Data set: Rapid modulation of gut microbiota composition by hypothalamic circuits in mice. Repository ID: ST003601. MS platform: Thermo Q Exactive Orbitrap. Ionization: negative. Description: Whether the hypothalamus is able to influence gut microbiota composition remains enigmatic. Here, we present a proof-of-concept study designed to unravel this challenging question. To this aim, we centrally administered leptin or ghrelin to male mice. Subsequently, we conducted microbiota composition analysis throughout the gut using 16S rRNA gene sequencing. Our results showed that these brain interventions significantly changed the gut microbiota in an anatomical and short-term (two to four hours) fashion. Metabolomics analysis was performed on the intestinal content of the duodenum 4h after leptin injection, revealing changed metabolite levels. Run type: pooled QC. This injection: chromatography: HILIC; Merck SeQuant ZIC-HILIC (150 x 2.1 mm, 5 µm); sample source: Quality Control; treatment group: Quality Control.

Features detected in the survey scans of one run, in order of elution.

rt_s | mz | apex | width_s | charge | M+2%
292 | 311.168 | 5.1e4 | 42 | - | -
292 | 190.019 | 4.5e4 | 32 | - | -
292 | 125.073 | 3.2e4 | 13 | - | -
296 | 570.311 | 6.2e5 | 23 | 1 | -
296 | 259.022 | 4.8e5 | 20 | - | -
296 | 186.026 | 4.1e5 | 26 | - | -
296 | 245.114 | 3.8e5 | 16 | - | -
296 | 99.010 | 3.2e5 | 36 | - | -
296 | 231.932 | 3.1e5 | 33 | - | -
296 | 237.026 | 2.8e5 | 42 | - | -
296 | 143.000 | 2.7e5 | 29 | - | -
296 | 440.169 | 2.6e5 | 13 | - | -
296 | 241.012 | 2.3e5 | 29 | - | -
296 | 297.046 | 2.3e5 | 36 | - | -
296 | 411.108 | 2.3e5 | 13 | - | -
296 | 255.088 | 2.2e5 | 16 | - | -
296 | 556.332 | 2.0e5 | 20 | - | -
296 | 191.020 | 1.9e5 | 39 | - | -
296 | 211.002 | 1.7e5 | 20 | - | -
296 | 530.279 | 1.6e5 | 26 | 1 | -
296 | 122.977 | 1.5e5 | 33 | - | -
296 | 261.019 | 1.5e5 | 23 | - | -
296 | 738.509 | 1.5e5 | 23 | 1 | -
296 | 467.189 | 1.3e5 | 13 | - | -
296 | 208.986 | 1.2e5 | 29 | - | -
296 | 189.042 | 1.2e5 | 23 | - | -
296 | 236.005 | 1.1e5 | 30 | - | -
296 | 195.034 | 1.1e5 | 23 | - | -
296 | 196.977 | 1.1e5 | 23 | - | -
296 | 80.965 | 1.0e5 | 16 | - | -
296 | 177.041 | 9.9e4 | 29 | - | -
296 | 124.016 | 9.9e4 | 42 | - | -
296 | 392.175 | 9.6e4 | 26 | - | -
296 | 192.034 | 9.5e4 | 52 | - | -
296 | 218.013 | 8.9e4 | 29 | - | -
296 | 126.021 | 8.8e4 | 33 | - | -
296 | 144.993 | 8.2e4 | 69 | - | -
296 | 185.014 | 8.0e4 | 16 | - | -
296 | 294.029 | 7.8e4 | 13 | - | -
296 | 392.139 | 7.3e4 | 52 | - | -
296 | 138.972 | 7.2e4 | 46 | - | -
296 | 363.130 | 6.5e4 | 23 | - | -
296 | 325.184 | 6.3e4 | 29 | - | -
296 | 329.073 | 6.3e4 | 33 | - | -
296 | 577.160 | 6.2e4 | 29 | - | -
296 | 137.000 | 6.0e4 | 23 | - | -
296 | 157.873 | 5.8e4 | 16 | - | -
296 | 305.013 | 5.2e4 | 30 | - | -
296 | 224.057 | 5.1e4 | 13 | - | -
296 | 330.131 | 5.1e4 | 33 | - | -
296 | 380.176 | 4.9e4 | 39 | - | -
296 | 213.000 | 4.8e4 | 55 | - | -
296 | 152.987 | 4.7e4 | 26 | - | -
296 | 139.016 | 4.6e4 | 29 | - | -
296 | 189.005 | 4.3e4 | 20 | - | -
296 | 163.016 | 3.9e4 | 36 | - | -
296 | 338.043 | 3.8e4 | 26 | - | -
296 | 134.977 | 3.3e4 | 16 | - | -
296 | 146.037 | 3.2e4 | 36 | - | -
299 | 375.132 | 2.6e5 | 16 | - | -
299 | 225.008 | 1.7e5 | 36 | - | -
299 | 245.984 | 1.7e5 | 46 | - | -
299 | 159.031 | 1.3e5 | 23 | - | -
299 | 204.070 | 1.2e5 | 36 | - | -
299 | 150.050 | 1.2e5 | 29 | - | -
299 | 239.060 | 8.6e4 | 23 | - | -
299 | 327.076 | 8.5e4 | 13 | - | -
299 | 199.038 | 7.6e4 | 26 | - | -
299 | 183.055 | 6.4e4 | 169 | - | -
299 | 153.024 | 5.7e4 | 16 | - | -
299 | 88.989 | 5.0e4 | 33 | - | -
299 | 69.009 | 4.8e4 | 42 | - | -
299 | 211.083 | 4.1e4 | 29 | - | -
299 | 525.270 | 3.9e4 | 26 | - | -
299 | 244.986 | 3.7e4 | 20 | - | -
302 | 291.098 | 8.3e5 | 20 | 1 | -
302 | 110.026 | 1.1e5 | 23 | - | -
302 | 140.037 | 9.8e4 | 26 | - | -
302 | 125.001 | 6.7e4 | 33 | - | -
302 | 465.298 | 5.2e4 | 20 | - | -
302 | 63.993 | 5.0e4 | 36 | - | -
302 | 229.087 | 3.9e4 | 127 | - | -
302 | 154.016 | 3.6e4 | 55 | - | -
305 | 132.993 | 9.2e5 | 92 | - | -
305 | 390.098 | 5.0e5 | 13 | 1 | -
305 | 756.342 | 4.4e5 | 16 | 1 | -
305 | 333.094 | 4.3e5 | 16 | 1 | -
305 | 357.055 | 4.0e5 | 13 | - | -
305 | 371.006 | 2.2e5 | 13 | - | -
305 | 539.181 | 1.9e5 | 20 | 1 | -
305 | 200.057 | 1.8e5 | 16 | - | -
305 | 443.132 | 1.6e5 | 13 | - | -
305 | 527.164 | 1.4e5 | 13 | - | -
305 | 61.986 | 1.4e5 | 20 | - | -
305 | 373.003 | 1.4e5 | 13 | - | -
305 | 244.059 | 1.3e5 | 13 | - | -
305 | 126.032 | 9.9e4 | 39 | - | -
305 | 241.058 | 7.8e4 | 13 | - | -
305 | 151.041 | 6.4e4 | 13 | - | -
305 | 122.001 | 5.9e4 | 202 | - | -
305 | 126.954 | 5.2e4 | 33 | - | -
305 | 313.239 | 4.8e4 | 193 | - | -
305 | 122.026 | 4.3e4 | 36 | - | -
305 | 126.930 | 3.8e4 | 39 | - | -
309 | 134.019 | 9.7e5 | 10 | 1 | -
309 | 257.053 | 8.0e5 | 16 | - | -
309 | 377.084 | 7.6e5 | 13 | - | -
309 | 664.303 | 2.9e5 | 16 | 1 | -
309 | 187.004 | 2.5e5 | 13 | - | -
309 | 197.032 | 2.4e5 | 16 | - | -
309 | 158.047 | 1.5e5 | 20 | - | -
309 | 108.021 | 1.4e5 | 13 | - | -
309 | 362.103 | 1.3e5 | 16 | - | -
309 | 265.019 | 1.1e5 | 13 | - | -
309 | 298.062 | 1.1e5 | 13 | - | -
309 | 189.001 | 7.2e4 | 13 | - | -
309 | 278.969 | 6.5e4 | 13 | - | -
309 | 121.031 | 5.6e4 | 78 | - | -
309 | 162.032 | 4.6e4 | 23 | - | -
309 | 780.204 | 4.3e4 | 46 | - | -
309 | 228.901 | 3.7e4 | 78 | - | -
312 | 285.047 | 3.1e5 | 13 | - | -
312 | 470.348 | 1.8e5 | 13 | - | -
312 | 437.267 | 7.3e4 | 26 | - | -
312 | 269.066 | 4.6e4 | 20 | - | -
312 | 327.233 | 4.3e4 | 88 | - | -
315 | 133.020 | 1.6e5 | 26 | - | -
315 | 188.094 | 1.0e5 | 20 | - | -
315 | 228.052 | 5.7e4 | 30 | - | -
315 | 223.046 | 3.5e4 | 36 | - | -
319 | 155.047 | 1.1e5 | 16 | - | -
319 | 267.036 | 8.0e4 | 16 | - | -
322 | 182.983 | 3.7e5 | 26 | - | -
322 | 163.062 | 3.4e5 | 16 | - | -
322 | 85.030 | 1.5e5 | 33 | - | -
322 | 133.009 | 1.2e5 | 29 | - | -
322 | 269.045 | 6.4e4 | 13 | - | -
322 | 132.974 | 6.2e4 | 26 | - | -
322 | 134.896 | 4.4e4 | 23 | - | -
322 | 192.067 | 4.2e4 | 89 | - | -
325 | 132.869 | 6.3e5 | 16 | - | -
325 | 134.866 | 2.8e5 | 33 | - | -
325 | 447.135 | 8.7e4 | 23 | - | -
325 | 648.307 | 6.5e4 | 23 | - | -
328 | 145.015 | 9.0e5 | 13 | - | -
328 | 111.010 | 1.9e5 | 65 | - | -
328 | 90.981 | 1.7e5 | 59 | - | -
328 | 706.314 | 1.4e5 | 56 | 1 | -
328 | 131.036 | 1.3e5 | 33 | - | -
328 | 91.029 | 9.2e4 | 43 | - | -
328 | 138.861 | 3.8e4 | 23 | - | -
332 | 185.057 | 8.5e4 | 20 | - | -
332 | 239.997 | 6.4e4 | 46 | - | -
332 | 267.108 | 5.1e4 | 13 | - | -
332 | 193.018 | 5.0e4 | 30 | - | -
332 | 311.168 | 4.2e4 | 16 | - | -
332 | 183.011 | 3.1e4 | 20 | - | -
332 | 156.068 | 3.0e4 | 30 | - | -
335 | 61.988 | 8.6e5 | 29 | - | -
338 | 230.998 | 4.0e5 | 85 | 1 | -
338 | 245.078 | 7.1e4 | 13 | - | -
338 | 217.084 | 5.0e4 | 13 | - | -
338 | 71.795 | 3.3e4 | 29 | - | -
345 | 168.982 | 2.0e5 | 20 | - | -
345 | 187.098 | 3.1e4 | 20 | - | -
348 | 473.146 | 2.4e5 | 13 | - | -
348 | 408.090 | 1.6e5 | 13 | - | -
351 | 514.222 | 2.2e5 | 29 | - | -
351 | 513.967 | 1.3e5 | 26 | - | -
351 | 516.240 | 7.7e4 | 16 | - | -
354 | 128.574 | 7.2e5 | 29 | - | -
354 | 515.320 | 4.1e5 | 29 | - | -
354 | 128.825 | 1.9e5 | 39 | - | -
354 | 515.339 | 1.3e5 | 26 | - | -
354 | 201.125 | 2.7e4 | 49 | - | -
358 | 556.332 | 1.4e5 | 20 | - | -
358 | 498.250 | 6.5e4 | 42 | - | -
361 | 547.294 | 1.2e5 | 20 | - | -
364 | 312.999 | 3.3e5 | 13 | - | -
364 | 79.955 | 5.2e4 | 85 | - | -
368 | 336.112 | 9.6e4 | 13 | - | -
368 | 245.984 | 5.3e4 | 13 | - | -
368 | 229.084 | 3.6e4 | 23 | - | -
371 | 68.996 | 6.1e5 | 36 | - | -
371 | 254.015 | 4.1e5 | 17 | - | -
371 | 175.026 | 3.9e5 | 23 | - | -
371 | 173.058 | 3.2e5 | 13 | - | -
371 | 528.263 | 3.1e5 | 17 | 1 | -
371 | 135.020 | 2.5e5 | 17 | - | -
371 | 91.028 | 1.7e5 | 17 | - | -
371 | 147.031 | 1.3e5 | 20 | - | -
371 | 169.052 | 7.5e4 | 30 | - | -
371 | 183.005 | 7.3e4 | 33 | - | -
371 | 94.005 | 6.6e4 | 37 | - | -
371 | 191.010 | 5.5e4 | 43 | - | -
371 | 138.021 | 5.0e4 | 30 | - | -
371 | 183.055 | 4.6e4 | 33 | - | -
371 | 118.017 | 3.4e4 | 43 | - | -
374 | 247.094 | 9.3e5 | 13 | - | -
374 | 226.997 | 9.1e5 | 13 | - | -
